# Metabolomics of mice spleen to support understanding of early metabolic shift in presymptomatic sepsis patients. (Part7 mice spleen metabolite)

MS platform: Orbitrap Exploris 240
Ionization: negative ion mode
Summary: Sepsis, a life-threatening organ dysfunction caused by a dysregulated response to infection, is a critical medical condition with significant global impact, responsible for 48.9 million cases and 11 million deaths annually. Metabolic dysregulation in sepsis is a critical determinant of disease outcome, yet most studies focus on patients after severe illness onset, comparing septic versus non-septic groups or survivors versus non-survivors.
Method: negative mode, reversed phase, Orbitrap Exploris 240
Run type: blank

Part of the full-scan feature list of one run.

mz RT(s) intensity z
318.798 317 4.3e4 -
349.836 317 4.1e4 -
486.786 317 2.6e4 -
193.839 317 2.3e4 -
724.702 317 3.0e4 -
558.717 318 2.9e4 -
191.932 318 2.9e4 -
404.846 319 5.1e4 -
534.780 319 2.9e4 -
611.718 319 5.4e4 1
466.817 319 3.9e4 -
210.867 319 2.7e4 -
277.877 320 2.9e4 -
269.877 320 2.2e4 -
316.801 321 7.0e4 -
622.707 321 2.3e4 -
523.774 322 2.5e4 -
299.825 322 2.2e4 -
99.926 322 2.4e4 -
222.950 322 2.2e4 -
171.879 323 5.3e4 -
472.761 323 2.4e4 -
227.901 323 2.3e4 -
310.857 323 2.2e4 -
285.853 324 5.7e4 -
159.887 324 2.8e4 -
534.805 324 2.2e4 -
235.858 325 3.7e4 -
234.856 325 2.5e4 -
214.867 325 2.3e4 -
265.851 326 8.1e4 -
203.886 326 7.9e4 -
230.843 326 6.2e4 -
185.875 326 6.1e4 -
233.861 326 4.4e4 -
173.876 326 3.5e4 -
281.902 326 2.6e4 -
184.856 326 2.5e4 -
257.819 327 9.1e4 -
320.886 327 8.0e4 -
259.816 327 3.3e4 -
274.960 327 2.8e4 -
159.896 327 3.2e4 -
101.934 327 2.8e4 -
165.844 328 8.6e4 -
279.906 328 7.4e4 -
157.899 328 7.4e4 -
224.895 328 6.0e4 -
119.908 328 5.6e4 -
289.934 328 4.9e4 -
150.876 328 4.0e4 -
115.921 328 2.5e4 -
163.897 328 2.4e4 -
199.805 329 6.7e4 -
191.860 329 2.2e4 -
267.848 330 4.5e4 -
316.018 331 7.0e4 -
531.970 331 4.5e4 -
621.913 331 4.3e4 -
465.954 331 4.1e4 -
252.997 331 3.2e4 -
593.918 331 3.1e4 -
424.951 331 3.1e4 -
448.010 331 2.9e4 -
96.960 331 2.8e4 -
455.953 331 2.4e4 -
180.034 331 2.3e4 -
288.091 332 9.4e4 -
316.057 332 9.3e4 -
229.937 332 9.2e4 -
325.014 332 9.2e4 -
262.018 332 8.7e4 -
305.989 332 8.5e4 -
265.023 332 8.3e4 -
272.048 332 7.7e4 -
556.166 332 7.6e4 -
241.083 332 7.5e4 -
240.109 332 7.3e4 -
157.931 332 7.1e4 -
473.989 332 6.8e4 -
143.952 332 6.7e4 -
309.984 332 6.6e4 -
175.942 332 6.5e4 -
306.028 332 6.5e4 -
302.080 332 6.5e4 -
429.978 332 6.4e4 -
322.998 332 6.3e4 -
493.994 332 5.8e4 -
507.163 332 5.8e4 -
626.149 332 5.8e4 -
290.057 332 5.7e4 -
508.009 332 5.5e4 -
185.947 332 5.2e4 -
186.934 332 5.2e4 -
189.940 332 4.7e4 -
341.042 332 4.1e4 -
659.094 332 4.1e4 -
295.999 332 3.6e4 -
334.097 332 3.6e4 -
346.007 332 3.3e4 -
